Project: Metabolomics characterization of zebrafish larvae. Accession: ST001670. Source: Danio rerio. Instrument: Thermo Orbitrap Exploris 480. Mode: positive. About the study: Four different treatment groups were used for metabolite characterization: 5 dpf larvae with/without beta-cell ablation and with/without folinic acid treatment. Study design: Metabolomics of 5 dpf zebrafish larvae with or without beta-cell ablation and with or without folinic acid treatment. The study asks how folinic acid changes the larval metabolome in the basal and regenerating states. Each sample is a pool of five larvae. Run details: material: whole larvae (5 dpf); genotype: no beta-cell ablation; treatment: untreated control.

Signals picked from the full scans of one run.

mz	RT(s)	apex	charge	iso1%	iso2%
313.148	170	2.0e5	-	-	-
268.089	170	1.8e5	-	-	-
731.606	170	1.8e5	-	-	-
172.097	170	1.6e5	-	-	-
297.080	170	1.4e5	-	-	-
226.165	170	1.4e5	-	-	-
148.039	170	1.1e5	-	-	-
71.031	170	9.4e4	-	-	-
522.237	171	4.2e5	-	-	-
610.351	171	4.1e5	-	-	-
510.437	171	3.2e5	-	-	-
741.591	171	3.1e5	-	-	-
580.147	171	3.1e5	-	-	-
358.140	171	2.9e5	-	-	-
622.407	171	2.9e5	-	-	-
623.409	171	2.8e5	-	-	-
414.297	171	2.7e5	-	-	-
432.250	171	2.7e5	-	-	-
270.191	171	2.6e5	-	-	-
361.107	171	2.6e5	-	-	-
648.423	171	2.0e5	-	-	-
500.374	171	1.9e5	-	-	-
253.165	171	1.8e5	-	-	-
258.170	171	1.7e5	-	-	-
358.111	171	1.6e5	-	-	-
694.465	171	1.5e5	-	-	-
267.180	171	1.5e5	-	-	-
314.218	171	1.3e5	-	-	-
376.223	171	1.3e5	-	-	-
601.395	171	1.3e5	-	-	-
340.233	171	1.2e5	-	-	-
642.515	171	1.2e5	-	-	-
114.091	172	5.8e5	-	-	-
160.133	172	4.8e5	-	-	-
223.154	172	1.6e5	-	-	-
328.233	172	1.1e5	-	-	-
474.358	172	6.8e5	1	34	-
278.089	172	5.8e5	-	-	-
433.167	172	5.6e5	-	-	-
434.174	172	4.8e5	1	26	-
556.302	172	4.5e5	1	28	-
377.157	172	3.4e5	-	-	-
620.392	172	2.5e5	-	-	-
483.379	172	2.4e5	-	-	-
179.078	172	2.1e5	-	-	-
489.368	172	1.8e5	-	-	-
524.335	172	1.6e5	-	-	-
100.076	172	1.5e5	-	-	-
371.327	173	7.9e5	1	24	-
372.311	173	7.9e5	1	29	-
439.353	173	7.6e5	1	30	-
580.361	173	7.1e5	1	36	-
377.059	173	6.6e5	-	-	-
360.032	173	6.2e5	3	39	-
370.295	173	5.5e5	-	-	-
433.306	173	4.8e5	-	-	-
508.341	173	4.5e5	-	-	-
546.356	173	4.2e5	-	-	-
308.070	173	4.1e5	-	-	-
556.340	173	4.0e5	1	34	-
448.344	173	3.9e5	-	-	-
385.274	173	3.9e5	-	-	-
524.299	173	3.6e5	-	-	-
386.327	173	3.4e5	-	-	-
396.311	173	3.4e5	1	35	-
596.371	173	3.4e5	-	-	-
422.327	173	3.1e5	-	-	-
492.309	173	3.1e5	-	-	-
528.272	173	3.1e5	-	-	-
392.280	173	3.0e5	-	-	-
399.358	173	2.9e5	-	-	-
502.292	173	2.7e5	-	-	-
493.339	173	2.5e5	-	-	-
606.377	173	2.5e5	1	40	-
601.333	173	2.4e5	-	-	-
533.325	173	2.4e5	-	-	-
412.342	173	2.4e5	-	-	-
457.364	173	2.4e5	-	-	-
413.337	173	2.4e5	-	-	-
142.087	173	2.3e5	-	-	-
356.280	173	2.3e5	-	-	-
594.377	173	2.1e5	-	-	-
462.321	173	1.8e5	-	-	-
721.586	173	1.8e5	-	-	-
335.189	173	1.8e5	-	-	-
232.191	173	1.5e5	-	-	-
368.279	173	1.5e5	-	-	-
599.319	173	1.4e5	-	-	-
548.368	173	1.4e5	-	-	-
622.372	173	1.4e5	-	-	-
511.440	173	1.4e5	-	-	-
480.277	173	1.3e5	-	-	-
413.269	173	1.3e5	-	-	-
243.059	173	1.2e5	-	-	-
530.288	173	1.2e5	-	-	-
676.418	173	1.2e5	-	-	-
394.295	173	1.1e5	-	-	-
452.374	173	9.1e4	-	-	-
226.098	174	8.1e5	1	12	-
482.324	174	7.1e5	-	-	-
